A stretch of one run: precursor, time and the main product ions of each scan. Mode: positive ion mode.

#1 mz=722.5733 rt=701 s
dominant, above 20% of base peak at m/z 722.576 438.297 685.433.
intermediate, 5-20% at m/z 658.574 719.559 374.293 439.296 659.578 590.545 720.549.

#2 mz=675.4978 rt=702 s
dominant, above 20% of base peak at m/z 293.123 675.498.
intermediate, 5-20% at m/z 294.127 422.298 614.548.
minor, below 5% at m/z 423.301.

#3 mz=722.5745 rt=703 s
dominant, above 20% of base peak at m/z 722.572 438.295 685.435 658.573.
intermediate, 5-20% at m/z 374.292 659.573 719.569 195.077 719.492 439.300.

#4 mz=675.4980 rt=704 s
dominant, above 20% of base peak at m/z 293.124 675.498.
intermediate, 5-20% at m/z 422.301 294.128 614.553 358.301.
minor, below 5% at m/z 423.301 615.550 673.424 673.494.

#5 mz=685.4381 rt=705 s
dominant, above 20% of base peak at m/z 685.436.
intermediate, 5-20% at m/z 682.599 683.630 683.591 84.995.
minor, below 5% at m/z 251.110 123.012 295.136 293.122 193.063.

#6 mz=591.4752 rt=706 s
dominant, above 20% of base peak at m/z 591.474 307.192 588.552.
intermediate, 5-20% at m/z 308.196 95.017 589.418.
minor, below 5% at m/z 589.557 589.317 310.301 329.148.

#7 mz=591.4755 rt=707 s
dominant, above 20% of base peak at m/z 591.475 307.192.
intermediate, 5-20% at m/z 588.556 95.016.
minor, below 5% at m/z 335.245 308.196 589.545 589.377 589.421 149.072.

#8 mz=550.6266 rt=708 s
dominant, above 20% of base peak at m/z 550.628.
minor, below 5% at m/z 298.336 296.318 237.098 123.014 251.111 356.375 277.132 349.170 547.390.

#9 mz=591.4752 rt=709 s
dominant, above 20% of base peak at m/z 591.475.
intermediate, 5-20% at m/z 307.192 588.551 335.247 95.016 308.194.
minor, below 5% at m/z 589.559 149.071 589.439 209.058.

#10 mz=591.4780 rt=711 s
dominant, above 20% of base peak at m/z 591.479 588.549.
intermediate, 5-20% at m/z 589.424 335.245 307.193 589.560.
minor, below 5% at m/z 307.302 193.062 336.250 317.163.

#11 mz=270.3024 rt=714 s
dominant, above 20% of base peak at m/z 270.302 186.201.
intermediate, 5-20% at m/z 226.237 204.039.
minor, below 5% at m/z 230.118 100.079 156.149 254.236 268.247 101.080.

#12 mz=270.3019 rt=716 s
dominant, above 20% of base peak at m/z 270.301 186.200.
intermediate, 5-20% at m/z 226.236 187.202.
minor, below 5% at m/z 227.240 268.254 85.066 69.031 204.041 226.198.

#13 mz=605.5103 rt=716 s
dominant, above 20% of base peak at m/z 605.511 349.262.
intermediate, 5-20% at m/z 603.405 350.267 276.255.
minor, below 5% at m/z 602.600 181.064 305.126 123.012 603.309.

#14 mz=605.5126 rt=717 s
dominant, above 20% of base peak at m/z 605.511 349.264.
intermediate, 5-20% at m/z 603.402 350.264 276.256.
minor, below 5% at m/z 181.060 602.544 545.341 193.064 132.960.

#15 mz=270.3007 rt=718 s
dominant, above 20% of base peak at m/z 270.302 186.200.
intermediate, 5-20% at m/z 226.237 268.243.
minor, below 5% at m/z 187.202 227.239 158.165 100.043 230.125 204.040.

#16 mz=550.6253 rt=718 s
dominant, above 20% of base peak at m/z 550.627.
minor, below 5% at m/z 298.334 356.378 296.320 223.076 181.061 235.113 123.015 547.368 209.062.

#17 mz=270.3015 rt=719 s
dominant, above 20% of base peak at m/z 270.302 186.200.
intermediate, 5-20% at m/z 226.235.
minor, below 5% at m/z 254.235 102.097 227.242 187.203 184.185 148.061 268.249.

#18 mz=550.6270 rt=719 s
dominant, above 20% of base peak at m/z 550.627.
minor, below 5% at m/z 296.317 181.062 251.111 298.335 547.382 293.126 193.062 123.013 295.140.

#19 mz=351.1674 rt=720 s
dominant, above 20% of base peak at m/z 349.173 351.170 293.123.
intermediate, 5-20% at m/z 123.013 295.137 291.140 223.076 193.064 237.095 265.125.

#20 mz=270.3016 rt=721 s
dominant, above 20% of base peak at m/z 270.301 186.200 226.236.
minor, below 5% at m/z 69.033 132.961 184.186 227.242 83.054 102.097 100.080.

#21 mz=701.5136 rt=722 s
dominant, above 20% of base peak at m/z 701.513 293.123.
intermediate, 5-20% at m/z 294.127 699.532 317.158.
minor, below 5% at m/z 359.286.

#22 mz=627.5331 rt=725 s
dominant, above 20% of base peak at m/z 627.533.
intermediate, 5-20% at m/z 321.318 625.309 624.527 624.030.
minor, below 5% at m/z 625.546 625.359 223.078 90.944 181.063.

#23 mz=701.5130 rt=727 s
dominant, above 20% of base peak at m/z 701.515 293.124 317.161 699.536.
intermediate, 5-20% at m/z 294.128 226.936 295.131 698.613 359.282.
minor, below 5% at m/z 318.160.

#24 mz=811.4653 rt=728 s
dominant, above 20% of base peak at m/z 811.465.
intermediate, 5-20% at m/z 583.249 555.223.
minor, below 5% at m/z 184.053 584.256 556.229 809.646 270.970 301.200 273.164.

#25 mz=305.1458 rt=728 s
dominant, above 20% of base peak at m/z 305.145.
intermediate, 5-20% at m/z 212.220 303.300.
minor, below 5% at m/z 303.133 119.057 105.039 91.022 107.055 163.121 109.072.

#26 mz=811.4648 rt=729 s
dominant, above 20% of base peak at m/z 811.466.
intermediate, 5-20% at m/z 184.052 583.253 555.219.
minor, below 5% at m/z 584.256 809.459 196.053 808.621 809.639 556.224.

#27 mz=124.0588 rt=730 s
dominant, above 20% of base peak at m/z 124.059 83.026.
intermediate, 5-20% at m/z 107.029 122.070 121.061 106.033.
minor, below 5% at m/z 79.018 65.996 108.030 84.029.

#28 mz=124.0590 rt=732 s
dominant, above 20% of base peak at m/z 124.059 83.026.
intermediate, 5-20% at m/z 122.066 107.031.
minor, below 5% at m/z 79.020 80.015 62.892 106.035 120.052 96.023.

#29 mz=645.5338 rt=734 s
dominant, above 20% of base peak at m/z 502.495 520.506 264.254 518.490 500.480 280.250 262.238 521.509 503.499 519.494.

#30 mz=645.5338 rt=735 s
dominant, above 20% of base peak at m/z 502.495 520.505 264.254 518.490 500.480 262.239 280.250 503.498 521.511 501.483.

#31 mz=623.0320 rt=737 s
dominant, above 20% of base peak at m/z 623.031 540.004 477.986 558.016.
intermediate, 5-20% at m/z 475.991 393.965 455.984 541.007 415.967 331.945.

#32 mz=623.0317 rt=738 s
dominant, above 20% of base peak at m/z 623.032 540.004 477.986 558.016.
intermediate, 5-20% at m/z 475.990 393.963 455.982 415.967 413.970 351.950.

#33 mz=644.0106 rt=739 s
dominant, above 20% of base peak at m/z 520.506 502.497 264.254 500.479 262.239 518.487 519.495 644.012 280.251 521.511.

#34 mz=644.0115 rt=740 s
dominant, above 20% of base peak at m/z 520.505 644.010 502.492 518.492 500.478 264.255 232.911 262.241 280.250 521.510.

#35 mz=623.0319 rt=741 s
dominant, above 20% of base peak at m/z 623.032 540.004 477.985 558.014.
intermediate, 5-20% at m/z 393.963 475.989 455.982 415.966 413.971 541.005.

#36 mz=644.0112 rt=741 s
dominant, above 20% of base peak at m/z 644.012 502.495 520.501 264.255 518.486 500.482 262.241 325.203 280.252 501.485.

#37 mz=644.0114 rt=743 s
dominant, above 20% of base peak at m/z 644.010 325.203 500.477 341.199 520.501 502.492 327.218.
intermediate, 5-20% at m/z 280.250 264.255 518.491.

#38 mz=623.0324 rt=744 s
dominant, above 20% of base peak at m/z 623.032 540.004 477.984 558.014.
intermediate, 5-20% at m/z 393.962 475.989 455.984 541.008 415.965 413.969.

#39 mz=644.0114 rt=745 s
dominant, above 20% of base peak at m/z 644.011 325.203 341.199 327.219.
intermediate, 5-20% at m/z 326.208 520.506 264.257 502.489 518.490 250.922.

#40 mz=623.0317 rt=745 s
dominant, above 20% of base peak at m/z 623.032 540.005 477.985 558.016.
intermediate, 5-20% at m/z 475.989 455.982 393.964 413.971 415.966 541.006.

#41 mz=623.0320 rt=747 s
dominant, above 20% of base peak at m/z 623.032 540.005 477.986 558.016.
intermediate, 5-20% at m/z 475.989 393.964 455.983 415.966 413.972 331.944.

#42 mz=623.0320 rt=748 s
dominant, above 20% of base peak at m/z 623.032 540.004 477.985 558.016.
intermediate, 5-20% at m/z 475.989 393.964 455.984 413.972 415.966 541.009.

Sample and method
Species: Sarcophyton glaucum
Mass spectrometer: maXis
Material: soft coral crude extract
Method: C18 reverse phase, ESI positive, maXis
Extract: dichloromethane-methanol (1:1)
Strain: S. glaucum clade F
Latitude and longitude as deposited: 7.27 N, 134.53 E
Setting: Short Drop-Off
Dataset: Sarcophyton coral samples from Palau
